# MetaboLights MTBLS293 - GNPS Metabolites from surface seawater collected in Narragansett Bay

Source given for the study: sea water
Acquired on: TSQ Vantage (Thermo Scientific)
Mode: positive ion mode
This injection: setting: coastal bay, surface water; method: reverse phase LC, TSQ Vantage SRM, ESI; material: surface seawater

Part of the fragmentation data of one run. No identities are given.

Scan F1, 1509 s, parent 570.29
(316.90 1000); (535.23 444); (327.17 241); (553.13 124); (235.21 88); (357.80 58); (552.49 46); (425.09 35); (309.43 32)

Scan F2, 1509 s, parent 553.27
(536.18 1000); (235.17 690); (236.36 660); (328.13 633); (535.21 514); (493.33 479); (217.14 461); (494.51 406); (386.68 304); (327.29 258); (309.33 236); (218.26 201); (311.23 168); (537.22 165); (227.20 143); (433.24 135); (527.34 135); (402.63 132); (270.48 128); (498.91 127); (375.26 123); (387.51 122); (166.22 119); (373.03 116); (509.10 106); (377.67 98); (455.17 96); (518.40 96)

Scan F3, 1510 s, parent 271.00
(225.85 1000); (271.14 133); (253.10 82)

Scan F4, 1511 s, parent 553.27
(535.28 1000); (235.09 964); (327.11 840); (493.43 535); (309.32 379); (217.19 302); (427.09 155); (437.47 125); (253.01 122); (534.44 110); (313.37 106); (289.30 94); (508.60 82); (375.16 82); (516.30 68); (183.98 67); (524.42 66); (264.77 66); (370.50 61); (350.98 60); (397.97 53); (461.05 53); (492.26 51); (517.18 50); (505.39 49); (470.72 49); (452.51 46); (350.11 44)

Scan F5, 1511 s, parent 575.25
(557.23 1000); (349.19 857); (318.89 144); (321.02 84); (257.09 39); (515.31 38)

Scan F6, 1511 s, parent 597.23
(270.96 1000); (345.07 567); (579.31 508); (578.71 144); (535.91 123); (596.90 114); (528.82 111); (597.49 96); (512.97 92); (227.32 85); (351.49 85); (514.56 84); (559.47 83); (402.79 83); (363.08 82); (564.16 77); (198.99 75); (523.56 74); (537.22 65); (318.59 64); (562.32 60); (207.56 60); (289.10 58); (470.72 56); (409.26 55); (229.04 55); (190.26 53); (515.34 52)

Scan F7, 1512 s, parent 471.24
(430.29 1000); (429.77 594); (217.96 549); (471.20 355); (453.33 342); (446.73 256); (452.59 251); (261.57 190); (177.06 188); (247.97 134); (384.35 119); (434.89 112); (447.95 108); (425.30 103); (355.49 92); (410.23 86); (343.38 80); (336.25 77); (335.32 76); (443.39 70); (445.29 61); (419.35 60); (416.26 59); (363.29 59); (399.07 58); (414.22 57); (413.07 57); (293.26 56)

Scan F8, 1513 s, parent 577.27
(559.24 1000); (351.25 327); (259.18 121); (557.95 107); (350.21 104); (241.18 87); (516.24 64); (495.44 59); (449.13 54); (341.27 51); (349.13 46); (558.46 45); (411.50 43); (517.35 43); (457.31 37); (361.51 37); (461.15 35); (193.51 35); (577.43 35)

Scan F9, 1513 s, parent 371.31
(258.98 1000); (128.87 676); (146.85 602); (240.80 511); (354.04 363); (227.15 173); (343.01 151); (352.88 140); (371.31 127); (353.39 105); (214.30 104); (329.07 101); (289.39 73); (228.11 67); (215.17 65); (327.20 64); (356.87 64); (110.83 58); (266.28 48); (313.10 43); (343.51 43); (203.28 41); (355.24 41); (220.22 38); (223.01 34); (241.39 32); (220.99 32); (291.55 31)

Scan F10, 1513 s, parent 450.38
(432.98 1000); (288.87 404); (450.42 368); (361.72 120); (145.01 95); (393.20 67); (409.42 65); (360.87 60); (339.08 59); (430.91 54); (216.42 51); (346.31 47); (300.23 45); (242.09 44); (408.49 38); (284.18 36); (282.93 35)

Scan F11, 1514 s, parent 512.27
(430.37 1000); (494.18 836); (355.29 525); (476.51 510); (512.65 479); (495.39 402); (493.54 378); (332.36 370); (392.36 346); (283.17 333); (209.31 305); (413.89 296); (330.84 288); (406.23 252); (345.37 207); (200.19 200); (470.59 197); (365.92 197); (451.54 179); (467.45 173); (256.22 161); (428.64 152); (480.95 136); (444.45 136); (453.19 127); (278.62 108); (247.22 107); (375.88 94)

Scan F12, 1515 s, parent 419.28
(293.16 1000); (419.28 659); (401.42 188); (333.25 107); (313.10 83); (294.01 73); (291.26 62); (288.27 59); (400.86 57); (199.25 48); (350.95 45); (301.96 43); (360.41 36); (383.20 36); (292.25 34); (254.09 33); (277.15 30)

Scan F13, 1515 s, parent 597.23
(581.16 1000); (373.13 720); (501.25 110); (341.23 101); (483.08 82); (419.04 51); (530.99 49); (371.13 49); (480.56 46); (399.25 43); (561.57 42); (428.97 40); (415.33 36); (436.31 35); (562.66 35); (396.73 33); (581.90 30)

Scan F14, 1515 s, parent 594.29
(559.11 1000); (576.54 862); (351.32 534); (447.54 430); (513.50 407); (543.95 266); (225.23 235); (463.11 234); (399.16 170); (585.47 169); (539.80 160); (549.33 160); (552.80 158); (360.99 156); (436.64 151); (564.65 150); (533.42 146); (511.48 141); (285.28 133); (459.07 130); (577.07 118); (548.36 109); (457.32 106); (534.54 101); (562.51 100); (395.37 95); (512.49 94); (442.36 92)

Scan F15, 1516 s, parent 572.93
(318.89 1000); (316.88 273); (317.86 119); (359.51 66); (554.94 62); (453.29 40); (447.41 37); (573.15 32)

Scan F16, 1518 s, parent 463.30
(463.40 1000); (337.19 551); (380.18 233); (445.31 151); (338.15 136); (284.27 122); (296.27 105); (378.16 104); (312.13 103); (444.32 98); (341.33 79); (428.21 76); (232.17 75); (323.45 72); (215.10 69); (401.58 63); (286.09 63); (199.10 63); (345.06 51); (427.29 47); (243.17 44); (377.37 44); (353.43 36); (220.23 31); (446.48 29); (303.11 28); (301.33 27); (266.03 26)

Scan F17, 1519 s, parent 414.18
(369.09 1000); (397.09 647); (414.39 495); (396.27 402); (301.10 238); (395.40 89); (371.04 79); (354.58 59); (378.40 57); (372.41 54); (160.94 45); (302.14 44); (350.45 34)

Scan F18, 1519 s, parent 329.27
(311.23 1000); (237.08 753); (255.04 549); (329.03 488); (219.13 361); (271.13 81); (152.13 74); (287.95 66); (229.18 62); (223.28 60); (312.28 46); (115.06 46); (123.14 42); (275.36 39); (230.14 37); (239.43 37); (179.19 36); (201.15 35); (216.85 34); (211.14 32); (215.08 32); (162.95 30); (301.13 30)

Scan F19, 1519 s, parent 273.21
(241.08 1000); (199.00 489); (160.95 324); (227.92 289); (273.26 155); (142.93 144); (217.09 98); (259.10 90); (254.96 85); (185.03 59); (203.16 58); (252.65 45); (128.97 45); (245.11 39); (231.31 38); (258.23 35); (236.72 32)

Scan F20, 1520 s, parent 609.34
(609.32 1000); (373.29 377); (548.72 211); (591.19 172); (218.00 118); (549.31 113); (526.19 95); (563.82 81); (577.14 81); (549.84 64); (527.02 62); (540.42 60); (528.27 58); (177.17 50); (374.15 46); (419.70 44); (341.24 44); (592.42 43); (248.90 39); (590.57 36); (409.42 34); (525.50 32); (429.12 31); (503.03 30); (463.28 26); (380.28 24); (360.96 23); (488.69 22)

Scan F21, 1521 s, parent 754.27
(693.52 1000); (669.04 215); (694.40 202); (736.26 172); (634.47 151); (573.46 150); (364.51 118); (686.66 96); (593.40 92); (649.54 51); (227.12 43); (671.96 43); (467.47 43); (633.37 37)

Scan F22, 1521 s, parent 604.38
(475.01 1000); (207.03 882); (263.05 495); (530.81 460); (177.24 160); (283.19 143); (474.21 102); (586.34 100); (512.95 96); (252.35 71); (193.21 68); (530.30 63); (390.96 62); (480.10 57); (401.38 53); (531.42 47); (445.55 47); (441.34 46); (503.21 38); (467.03 37); (216.11 37); (576.33 37); (407.62 37); (436.41 35); (587.40 35); (545.54 32); (313.29 31); (558.16 31)

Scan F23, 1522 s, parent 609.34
(609.34 1000); (373.30 223); (549.09 162); (551.54 155); (505.05 124); (528.45 83); (560.81 82); (550.23 81); (422.31 80); (591.74 78); (592.93 78); (355.09 71); (501.86 68); (545.71 66); (447.01 65); (553.94 57); (433.51 55); (529.00 52); (378.86 51); (274.03 49); (376.48 48); (437.41 44); (298.87 43); (362.61 43); (561.42 43); (405.12 37); (316.96 35); (259.24 35)

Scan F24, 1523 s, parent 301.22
(256.08 1000); (174.04 521); (173.12 483); (284.27 133); (254.99 124); (285.41 43)

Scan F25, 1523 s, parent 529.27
(511.25 1000); (285.33 715); (529.06 676); (514.05 581); (487.63 293); (413.15 217); (529.65 207); (510.52 181); (515.06 175); (433.36 150); (477.22 147); (303.16 138); (405.35 134); (377.38 134); (512.38 124); (449.19 114); (166.18 112); (408.14 99); (362.06 85); (332.11 82); (500.92 71); (485.51 59); (446.20 56); (333.24 56); (340.32 54); (471.05 53); (236.16 52); (448.38 50)

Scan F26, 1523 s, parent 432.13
(413.28 1000); (414.28 447); (432.41 315); (391.26 249); (415.15 127); (350.13 72); (134.91 70); (311.57 70); (269.99 61); (137.02 58); (395.33 57); (339.28 53); (385.27 50); (262.25 49); (404.27 45); (408.75 41); (430.58 40); (325.28 39); (369.08 39); (299.23 38); (295.24 37); (269.05 35); (243.40 34); (353.02 33); (154.09 33); (321.22 32); (257.26 32); (389.05 30)

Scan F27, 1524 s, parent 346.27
(264.28 1000); (200.08 695); (346.49 652); (257.26 614); (345.93 326); (118.06 264); (104.98 201); (239.19 179); (131.06 174); (330.92 148); (174.95 140); (183.35 138); (109.12 133); (154.95 133); (328.28 128); (222.10 110); (240.25 106); (310.10 100); (304.39 97); (290.34 88); (187.10 86); (115.08 69); (186.13 69); (234.07 65); (314.19 65); (305.94 64); (325.33 61); (236.09 60)

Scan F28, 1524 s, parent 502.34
(295.10 1000); (456.90 641); (485.15 128); (316.91 83); (502.41 75)

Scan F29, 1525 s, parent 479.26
(367.09 1000); (318.14 239); (317.04 216); (319.17 87); (461.81 81); (479.42 62); (205.08 57); (368.09 37)

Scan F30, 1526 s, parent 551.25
(325.21 1000); (533.24 683); (341.01 224); (491.27 149); (551.40 94); (514.97 53); (445.13 52); (325.80 34); (450.20 34); (532.15 34); (226.36 34); (312.32 30)

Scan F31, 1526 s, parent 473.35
(457.44 1000); (414.30 808); (433.24 648); (415.20 458); (432.35 398); (458.29 273); (419.22 262); (416.34 236); (394.42 229); (431.35 205); (363.24 147); (392.12 105); (391.16 104); (345.09 77); (443.30 74); (314.35 72); (343.15 68); (413.39 64); (439.40 64); (259.33 57); (254.11 56); (369.32 56); (332.17 55); (371.43 55); (410.23 53); (418.42 51); (362.48 46); (417.31 46)

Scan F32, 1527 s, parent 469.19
(451.26 1000); (450.53 194); (401.29 171); (362.45 110); (423.26 108); (216.05 95); (425.04 95); (307.07 89); (381.05 85); (382.24 85); (317.06 84); (409.11 75); (218.93 69); (452.42 64); (370.14 63); (291.80 60); (426.95 57); (438.74 57); (371.42 56); (340.97 52); (461.09 52); (449.94 51); (262.09 50); (287.12 49); (410.43 47); (356.94 47); (380.50 41); (433.29 39)

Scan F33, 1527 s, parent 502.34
(316.91 1000); (296.19 707); (457.92 588); (485.35 534); (295.07 237); (409.39 182); (486.20 168); (457.30 132); (291.05 112); (326.59 100); (445.44 96); (356.38 83); (363.40 56); (475.26 56); (425.66 53); (484.62 53); (397.10 51); (317.90 48); (471.23 46); (474.41 41); (398.45 41); (447.20 41); (442.34 41); (277.25 39); (366.70 37); (448.66 37); (381.67 37); (375.90 35)

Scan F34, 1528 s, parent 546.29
(511.28 1000); (528.68 516); (303.07 371); (528.09 302); (285.30 179); (457.17 139); (546.55 138); (428.98 129); (295.45 117); (501.01 108); (469.14 97); (529.27 89); (527.23 83); (378.23 71); (517.99 65); (519.19 58); (461.06 56); (465.33 55); (377.69 47); (175.15 46); (516.36 45); (382.04 40); (386.84 40); (382.82 39); (302.33 39); (519.78 36); (458.00 36); (210.47 32)

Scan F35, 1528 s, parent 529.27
(304.13 1000); (512.18 914); (516.21 796); (286.26 531); (529.40 527); (285.16 375); (303.40 331); (459.51 313); (494.81 274); (443.34 213); (379.41 184); (325.91 173); (448.36 143); (442.26 132); (490.41 127); (424.24 126); (515.26 124); (487.96 120); (463.01 111); (161.12 101); (521.29 93); (422.11 91); (165.05 80); (405.79 79); (409.29 76); (432.28 75); (372.78 74); (500.79 74)

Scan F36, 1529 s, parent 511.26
(285.16 1000); (211.03 517); (493.12 391); (333.11 364); (229.11 362); (190.92 276); (428.98 211); (195.11 171); (431.28 144); (319.14 114); (443.28 103); (475.12 92); (264.98 92); (422.33 79); (309.47 74); (399.16 73); (511.31 73); (209.34 68); (439.00 67); (327.26 67); (412.06 65); (201.07 62); (267.24 60); (382.23 48); (450.43 48); (363.16 42)

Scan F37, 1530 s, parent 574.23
(270.97 1000); (344.98 828); (288.94 630); (318.89 512); (574.23 297); (229.09 135); (271.96 126); (320.98 120); (496.96 105); (320.01 104); (198.97 90); (555.63 76); (345.99 72); (253.11 71); (556.81 67); (317.96 67); (273.25 60); (290.97 54); (347.19 53); (511.66 45); (546.74 39); (363.39 38); (448.15 37); (336.47 35); (424.83 35); (184.16 34); (544.17 33); (513.32 31)

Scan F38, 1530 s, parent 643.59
(607.08 1000); (574.84 121); (583.36 117); (575.52 102); (604.79 94); (630.97 86); (584.82 86); (605.31 86); (540.91 81); (549.77 60); (614.66 51); (608.21 50); (414.95 48); (573.28 42); (626.58 40); (369.28 39); (563.29 38); (635.49 38); (368.25 37); (561.43 35); (526.86 34); (498.16 32); (223.03 32)

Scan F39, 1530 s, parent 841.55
(781.67 1000); (780.93 969); (772.93 574); (695.31 343); (563.28 257); (759.54 250); (823.63 196); (299.25 97); (573.58 54)

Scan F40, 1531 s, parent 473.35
(431.18 1000); (413.26 833); (473.37 455); (455.49 137); (454.97 69); (456.27 67); (432.31 59); (454.35 49); (183.03 45); (326.42 38); (291.23 34); (197.94 33); (338.90 31)

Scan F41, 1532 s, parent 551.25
(325.21 1000); (533.14 521); (534.28 283); (326.26 257); (341.21 237); (551.55 81); (491.24 67); (342.12 53); (435.46 39)

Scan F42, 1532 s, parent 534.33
(270.63 1000); (516.49 903); (503.65 892); (256.30 780); (236.07 700); (342.29 687); (534.59 660); (305.39 576); (367.23 550); (515.50 492); (358.23 456); (379.45 430); (245.03 378); (299.74 358); (417.29 340); (269.98 336); (492.57 328); (356.25 282); (430.99 252); (323.91 247); (154.12 226); (400.38 184); (248.37 140); (398.12 128); (382.22 116); (493.45 107); (274.50 74); (373.00 50)

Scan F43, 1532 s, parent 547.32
(529.62 1000); (512.19 340); (528.32 312); (528.93 240); (304.28 229); (518.91 170); (362.06 133); (315.57 120); (493.92 110); (547.31 99); (501.22 98); (506.16 96); (413.07 91); (492.46 90); (426.56 89); (514.28 80); (507.25 78); (421.32 76); (266.88 74); (478.56 72); (469.30 70); (511.01 62); (303.28 60); (503.61 57); (415.00 56); (221.21 54); (505.49 48); (231.20 47)

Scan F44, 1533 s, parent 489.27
(311.19 1000); (471.07 333); (489.40 325); (453.37 213); (443.16 195); (472.58 169); (443.95 150); (341.24 114); (409.34 93); (416.27 82); (388.95 70); (145.15 70); (229.22 60); (407.32 57); (249.39 56); (449.49 55); (411.87 50); (161.26 50); (426.07 49); (420.54 48); (296.48 46); (392.04 45); (408.42 45); (441.37 42); (470.45 38); (351.08 34); (382.03 32); (375.97 31)

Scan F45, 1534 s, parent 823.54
(763.61 1000); (823.36 737); (763.08 188); (647.25 183); (782.75 166); (569.37 162); (613.49 159); (740.39 149); (783.53 102); (703.49 100); (583.32 97); (577.30 90); (511.12 90); (631.56 86); (549.37 83); (381.32 78); (612.18 78); (411.11 49); (787.47 48); (439.71 41)

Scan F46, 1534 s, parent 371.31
(329.09 1000); (258.89 743); (129.02 575); (146.90 548); (240.94 351); (353.20 279); (371.27 263); (328.11 147); (110.99 105); (330.24 97); (240.05 92); (253.14 86); (290.16 74); (354.01 54); (355.15 53); (237.00 41); (249.23 38); (227.03 37); (295.65 37); (261.31 37); (314.13 36); (342.35 34); (203.23 32); (266.21 31)

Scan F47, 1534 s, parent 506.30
(312.10 1000); (311.16 812); (381.19 204); (489.04 143); (506.49 112); (447.37 99); (287.31 80); (438.72 75); (321.03 73); (488.00 55); (243.24 45); (365.41 42); (284.21 34)

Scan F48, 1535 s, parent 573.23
(318.90 1000); (271.02 640); (344.94 582); (573.22 499); (288.91 334); (317.00 187); (228.92 131); (199.00 115); (555.18 66); (319.95 66); (412.10 34); (318.04 33)

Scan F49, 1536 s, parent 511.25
(493.92 1000); (503.28 689); (333.16 662); (334.21 611); (229.22 498); (430.47 453); (467.37 334); (458.26 319); (174.77 286); (454.29 286); (335.34 248); (511.28 229); (286.04 226); (243.19 215); (220.22 210); (374.43 205); (149.25 205); (230.21 200); (212.08 200); (273.15 184); (385.06 184); (297.59 170); (209.00 167); (384.17 153); (372.64 142); (494.67 141); (495.25 129); (371.21 126)

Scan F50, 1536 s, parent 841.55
(782.49 1000); (257.17 669); (574.33 472); (514.87 450); (435.34 407); (669.40 394); (277.12 383); (732.75 356); (570.03 323); (486.71 147); (738.67 85); (824.25 81)

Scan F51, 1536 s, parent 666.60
(607.42 1000); (606.42 422); (547.30 217); (605.88 170); (557.48 156); (648.69 156); (598.06 115); (647.62 110); (266.16 101); (541.92 100); (621.28 97); (366.07 73); (649.50 70); (565.83 67); (494.20 62); (462.09 61); (601.50 55); (620.37 48); (623.42 48); (447.37 48); (666.84 46); (589.45 41); (603.96 40); (442.95 37); (296.96 37); (199.29 36)
